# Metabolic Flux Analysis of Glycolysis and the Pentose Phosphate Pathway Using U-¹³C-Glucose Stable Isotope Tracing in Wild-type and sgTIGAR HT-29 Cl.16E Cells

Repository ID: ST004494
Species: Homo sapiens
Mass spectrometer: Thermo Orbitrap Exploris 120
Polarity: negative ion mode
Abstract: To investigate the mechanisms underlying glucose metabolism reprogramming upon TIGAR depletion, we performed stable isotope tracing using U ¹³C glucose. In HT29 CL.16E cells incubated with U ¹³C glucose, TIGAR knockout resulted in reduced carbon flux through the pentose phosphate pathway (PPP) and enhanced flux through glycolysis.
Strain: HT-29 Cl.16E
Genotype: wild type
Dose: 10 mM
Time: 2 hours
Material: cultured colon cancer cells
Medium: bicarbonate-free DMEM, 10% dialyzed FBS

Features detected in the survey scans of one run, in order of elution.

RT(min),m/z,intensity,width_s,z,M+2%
5.36,633.0899,2.6e5,2,-,-
5.36,810.1248,2.3e5,4,-,-
5.36,165.0405,2.2e5,6,-,-
5.36,607.1952,2.0e5,2,-,-
5.37,91.0504,1.8e6,1,-,-
5.37,201.0710,1.5e6,4,1,14
5.37,304.0754,1.1e6,2,-,-
5.37,239.0772,1.0e6,2,-,-
5.37,116.0263,7.7e5,1,-,-
5.37,218.0670,7.5e5,3,-,-
5.37,113.0155,7.0e5,4,-,-
5.37,204.0514,6.1e5,2,-,-
5.37,404.5589,5.7e5,4,-,-
5.37,100.0404,4.5e5,3,-,-
5.37,119.0169,4.1e5,2,-,-
5.37,516.0707,4.1e5,1,-,-
5.37,306.0821,4.0e5,2,-,-
5.37,87.0087,3.9e5,5,-,-
5.37,330.0765,3.7e5,2,-,-
5.37,327.0608,3.2e5,2,-,-
5.37,808.1188,2.8e5,2,-,-
5.37,361.0033,2.2e5,1,-,-
5.37,514.0641,2.2e5,1,-,-
5.37,323.0473,1.3e6,2,-,-
5.37,305.0788,1.0e6,2,-,-
5.37,345.0292,8.9e5,2,-,-
5.37,372.9633,7.4e5,2,-,-
5.37,112.0517,7.0e5,7,-,-
5.37,347.0358,6.9e5,2,1,26
5.37,221.0771,4.4e5,3,-,-
5.37,503.0589,2.7e5,1,-,-
5.37,621.0804,2.7e5,1,-,-
5.37,527.0001,2.4e5,5,-,-
5.37,98.0248,2.2e5,4,-,-
5.37,468.1122,2.0e5,4,-,-
5.37,428.0574,9.6e5,2,1,-
5.37,325.0541,9.6e5,2,1,-
5.37,403.5555,4.7e5,2,-,-
5.37,430.0641,3.6e5,1,-,-
5.37,500.0487,2.6e5,2,-,-
5.37,70.0298,1.9e5,2,-,-
5.37,189.0041,1.9e5,4,-,-
5.37,817.1211,1.8e5,3,-,-
5.38,197.0398,7.9e5,4,-,-
5.38,136.0412,4.4e5,2,-,-
5.38,605.0590,4.1e5,1,-,-
5.38,450.0395,4.0e5,2,-,-
5.38,627.0406,3.2e5,2,-,-
5.38,452.0460,2.0e5,1,-,-
5.38,73.0206,6.7e5,3,-,-
5.38,133.0274,5.7e5,2,-,-
5.38,117.0298,5.6e5,3,-,-
5.38,72.0091,5.6e5,2,-,-
5.38,158.9391,3.3e5,6,-,-
5.38,491.0498,2.6e5,2,-,-
5.38,314.0484,1.9e5,2,-,-
5.39,193.0264,1.9e6,4,-,-
5.39,118.0138,1.6e6,2,-,-
5.39,291.0632,1.3e6,3,-,-
5.39,333.0203,1.3e6,2,-,-
5.39,195.0331,8.6e5,4,-,-
5.39,143.9758,6.9e5,3,-,-
5.39,72.0172,5.7e5,3,-,-
5.39,346.9874,4.1e5,2,-,-
5.39,284.0541,4.0e5,2,-,-
5.39,154.9986,3.7e5,2,-,-
5.39,126.9687,2.8e5,3,-,-
5.39,321.9853,2.3e5,1,-,-
5.39,445.0791,1.9e5,2,-,-
5.39,685.0162,1.8e5,2,-,-
5.39,646.0693,1.7e5,2,-,-
5.39,311.0384,1.2e6,2,-,-
5.39,196.0365,1.0e6,5,-,-
5.39,115.9207,9.2e5,3,-,-
5.39,125.9653,7.7e5,2,-,-
5.39,486.0329,6.4e5,2,-,-
5.39,292.0666,5.7e5,3,-,-
5.39,231.9555,3.9e5,2,-,-
5.39,313.0452,3.4e5,2,-,-
5.39,335.0272,3.3e5,2,-,-
5.39,510.0216,3.2e5,3,-,-
5.39,248.9689,3.0e5,2,-,-
5.39,293.0699,2.5e5,2,-,-
5.39,645.0662,2.5e5,2,-,-
5.39,511.0248,2.2e5,2,-,-
5.39,174.9885,2.1e5,2,-,-
5.39,175.0159,1.9e5,2,-,-
5.39,112.9225,1.9e5,4,-,-
5.39,343.9671,1.8e5,2,-,-
5.40,488.0396,6.0e5,2,-,-
5.40,112.0122,5.8e5,5,-,-
5.40,265.0331,5.8e5,3,-,-
5.40,312.0417,5.6e5,2,-,-
5.40,508.0149,3.6e5,3,1,-
5.40,665.0413,3.5e5,2,1,71
5.40,489.0430,3.3e5,2,-,-
5.40,644.0627,2.9e5,2,-,-
5.40,84.9387,2.1e5,5,-,-
5.40,307.1147,1.3e6,3,1,-
5.40,334.0237,5.9e5,2,-,-
5.40,663.0344,3.9e5,2,-,-
5.40,643.0592,3.5e5,2,-,-
5.40,99.9258,2.9e5,5,-,-
5.40,490.0462,2.4e5,2,-,-
5.40,259.0129,2.3e5,4,-,-
5.40,144.9792,2.1e5,3,-,-
5.40,641.0538,2.1e5,3,-,-
5.40,214.0208,2.1e5,4,-,-
5.41,272.0541,2.1e5,2,-,-
5.41,133.0143,1.4e6,2,-,-
5.41,154.0122,5.6e5,4,-,-
5.42,231.0623,2.2e5,3,-,-
5.42,217.0078,1.3e6,2,1,-
5.42,134.8947,7.8e5,3,-,-
5.42,219.0146,4.2e5,2,-,-
5.42,280.1038,4.0e5,2,1,-
5.42,130.0874,3.7e5,14,-,-
5.42,220.0179,1.8e5,2,-,-
5.42,644.2447,5.4e5,3,-,-
5.42,323.0287,5.3e5,3,1,17
5.42,357.1038,4.4e5,4,-,-
5.42,632.2044,4.4e5,3,1,-
5.42,647.2548,4.0e5,3,-,-
5.42,134.0472,2.9e5,9,-,-
5.43,236.0153,7.8e5,4,1,30
5.43,231.0235,2.3e5,2,-,-
5.43,74.0248,2.1e5,10,-,-
5.44,88.0404,1.5e6,2,-,-
5.44,154.0622,4.7e5,2,1,-
5.44,318.0184,2.8e5,5,1,29
5.44,310.0770,4.3e5,2,1,-
5.45,143.9915,3.4e5,2,-,-
5.46,243.0623,2.7e5,2,1,-
5.46,194.9059,1.3e6,10,-,-
5.46,193.0354,3.1e5,4,1,-
5.47,199.0555,2.7e5,3,-,-
5.48,142.0203,1.9e5,11,-,-
5.49,334.1257,7.4e5,4,1,-
5.50,201.0255,1.5e6,9,-,-
5.50,203.0231,2.2e5,11,-,-
5.50,119.9470,2.0e5,9,-,-
5.51,188.0565,2.2e5,2,-,-
5.51,143.9915,6.0e5,6,-,-
5.52,305.0231,4.5e5,8,1,-
5.52,116.9725,3.4e5,8,-,-
5.52,223.0200,3.1e5,8,-,-
5.52,410.9874,2.1e5,7,-,-
5.52,469.0293,2.0e5,7,1,-
5.52,134.8949,3.8e5,2,-,-
5.52,130.0874,2.9e5,2,-,-
5.52,202.0263,2.0e5,17,-,-
5.53,117.0194,1.7e6,1,-,-
5.53,112.0517,4.7e5,4,-,-
5.53,73.0295,1.6e6,1,-,-
5.53,387.0262,3.3e5,8,-,-
5.53,74.0248,1.8e5,2,-,-
5.54,174.0408,1.2e6,2,1,9
5.54,75.0362,4.0e5,1,-,-
5.54,99.0087,3.6e5,1,-,-
5.54,195.9059,2.0e5,10,-,-
5.55,121.0327,2.5e5,1,-,-
5.55,171.0063,1.9e5,1,-,-
5.55,75.0362,1.2e6,1,-,-
5.56,74.0329,1.1e6,1,-,-
5.56,221.0044,2.8e5,2,-,-
5.56,174.0164,2.0e5,2,-,-
5.56,75.0362,1.3e6,1,-,-
5.56,99.0088,1.2e6,2,1,23
5.56,120.0294,1.1e6,2,-,-
5.56,76.0396,3.5e5,2,-,-
5.56,239.1150,2.4e5,3,-,-
5.56,280.0204,1.8e5,2,-,-
5.57,352.0565,2.9e5,2,-,-
5.57,216.9446,2.0e5,2,-,-
5.57,258.0384,9.0e5,2,-,-
5.57,343.0911,5.4e5,2,1,-
5.57,171.0064,5.0e5,2,-,-
5.58,130.0874,3.5e5,5,-,-
5.58,639.0476,2.5e5,2,-,-
5.58,716.0801,2.2e5,3,-,-
5.58,243.0275,1.8e5,1,-,-
5.58,201.0255,1.6e6,9,-,-
5.58,302.5335,1.4e6,2,2,-
5.58,111.0088,1.1e6,2,-,-
5.58,650.0375,8.1e5,3,1,-
5.58,78.9590,5.5e5,4,-,-
5.58,229.0118,5.2e5,2,-,-
5.58,196.0365,4.7e5,2,-,-
5.58,563.0688,3.9e5,2,-,-
5.58,656.0580,3.7e5,3,-,-
5.58,643.0606,3.6e5,2,2,-
5.58,134.0472,3.1e5,5,-,-
5.58,211.0013,2.2e5,2,-,-
5.58,652.0578,2.1e5,2,-,-
5.58,328.9372,2.0e5,1,-,-
5.58,500.0670,2.0e5,2,-,-
5.58,645.5691,2.0e5,2,2,-
5.58,151.5193,1.8e5,1,-,-
5.58,87.0088,1.8e5,2,-,-
5.59,111.0200,7.9e5,2,-,-
